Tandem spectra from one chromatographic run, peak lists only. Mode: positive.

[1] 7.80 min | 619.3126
• 619.3096|1000
• 617.4228|7
• 539.3517|21
• 515.3557|7
• 501.3605|7
• 500.3616|30
• 499.3607|93
• 309.1333|6
• 265.1020|6
• 239.0854|7

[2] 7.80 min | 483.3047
• 483.3025|1000
• 481.2638|41
• 480.7969|90
• 480.2904|52
• 333.1860|44
• 289.1594|40
• 184.0707|39
• 177.1107|32
• 144.0753|33
• 104.1047|37

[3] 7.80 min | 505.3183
• 505.3147|1000
• 503.3513|116
• 502.8102|63
• 451.1937|37
• 445.2574|46
• 417.1371|69
• 289.1596|94
• 177.1072|46
• 144.0739|40
• 133.0875|48

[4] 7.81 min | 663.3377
• 663.3364|1000
• 583.3705|10
• 563.3922|7
• 561.3903|13
• 544.3895|9
• 543.3864|28
• 355.2185|8

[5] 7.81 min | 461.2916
• 461.2899|1000
• 459.7841|26
• 459.3282|92
• 459.2857|65
• 458.7805|77
• 401.1678|26
• 221.1363|37
• 177.1123|39
• 133.0830|43

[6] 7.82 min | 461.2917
• 461.2897|1000
• 459.3305|41
• 458.7838|39
• 458.2816|55
• 436.7755|42
• 399.1253|42
• 377.2151|35
• 289.1607|35
• 233.0723|38
• 177.1122|38

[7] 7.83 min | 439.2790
• 439.2777|1000
• 437.2741|42
• 436.7621|123
• 436.2718|88
• 414.7459|36
• 277.0888|38
• 233.0690|42
• 189.0463|42
• 177.1107|49

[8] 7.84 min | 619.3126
• 619.3109|1000
• 499.3599|79
• 177.1083|53
• 149.0230|38
• 133.0861|47

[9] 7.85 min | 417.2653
• 417.2657|1000
• 415.3026|121
• 414.7587|169
• 282.2782|125
• 268.3012|114

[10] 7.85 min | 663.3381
• 663.3376|1000
• 661.4080|11
• 544.3932|16
• 543.3868|56

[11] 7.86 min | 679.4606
• 679.4607|1000
• 677.3689|43
• 597.3356|21

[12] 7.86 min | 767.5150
• 767.5150|1000

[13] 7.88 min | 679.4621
• 679.4611|1000
• 677.3644|10
• 583.4319|7
• 133.0878|5

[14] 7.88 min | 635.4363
• 635.4346|1000
• 633.3379|19
• 177.1116|9

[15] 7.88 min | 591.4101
• 591.4077|1000
• 589.3212|16
• 327.1970|11

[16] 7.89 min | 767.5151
• 767.5120|1000
• 701.3449|38

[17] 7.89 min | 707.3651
• 707.3623|1000
• 705.4263|35
• 607.4225|15
• 606.4216|13
• 605.4285|29
• 587.4113|24
• 371.1589|15

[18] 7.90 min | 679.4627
• 679.4606|1000
• 677.3629|10

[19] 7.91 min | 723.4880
• 723.4857|1000
• 721.3885|66
• 133.0888|24

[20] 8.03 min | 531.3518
• 531.3525|1000
• 529.8236|64

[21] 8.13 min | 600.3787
• 600.3797|1000
• 598.3846|37
• 597.8807|96
• 597.3815|58
• 419.2216|33
• 377.2131|29
• 210.1156|30
• 166.0920|38
• 144.0773|57

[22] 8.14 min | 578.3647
• 578.3655|1000
• 576.4108|42
• 576.3583|19
• 575.8645|41
• 575.4146|51
• 575.3536|27
• 377.2192|16
• 177.1139|40
• 144.0763|15
• 133.0856|26

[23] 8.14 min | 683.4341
• 683.4351|1000

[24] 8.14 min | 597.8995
• 596.3887|425
• 595.3826|1000
• 509.2693|44
• 375.1964|56
• 333.1918|43
• 144.0752|50

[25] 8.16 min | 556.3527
• 556.3525|1000
• 554.3591|16
• 553.8445|37
• 553.3468|42
• 377.2121|14
• 333.1867|22
• 289.1613|12
• 177.1125|11
• 166.0945|11
• 133.0860|28

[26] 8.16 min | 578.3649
• 578.3653|1000
• 576.4155|47
• 575.8702|41
• 575.4153|66
• 289.1591|32
• 280.1469|42
• 144.0775|53
• 133.0827|37

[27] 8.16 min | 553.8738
• 552.3596|701
• 551.3573|1000
• 377.2163|91
• 333.1893|79
• 331.1705|57
• 221.1362|88
• 177.1149|138
• 166.0930|81
• 144.0762|64
• 133.0865|120

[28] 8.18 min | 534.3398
• 534.3383|1000
• 532.3253|16
• 531.8285|40
• 531.3821|24
• 531.3300|34
• 377.2129|27
• 333.1866|15
• 177.1132|33
• 144.0756|19
• 133.0856|19

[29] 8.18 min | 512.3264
• 512.3249|1000
• 510.3262|15
• 509.8181|38
• 509.3165|21
• 375.2019|13
• 333.1911|14
• 289.1612|17
• 166.0864|16
• 144.0784|14
• 133.0855|29

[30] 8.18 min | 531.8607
• 529.3640|260
• 525.2878|366
• 377.2145|284
• 333.1871|608
• 289.1609|350
• 188.1006|470
• 177.1128|520
• 166.0898|379
• 144.0770|624
• 133.0859|1000

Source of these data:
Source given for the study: Homo sapiens
MS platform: maXis
Preparation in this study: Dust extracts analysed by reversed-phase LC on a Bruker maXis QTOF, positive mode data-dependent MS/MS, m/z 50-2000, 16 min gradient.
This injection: health: no asthma; material: child mattress dust
Data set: Mattress Dust
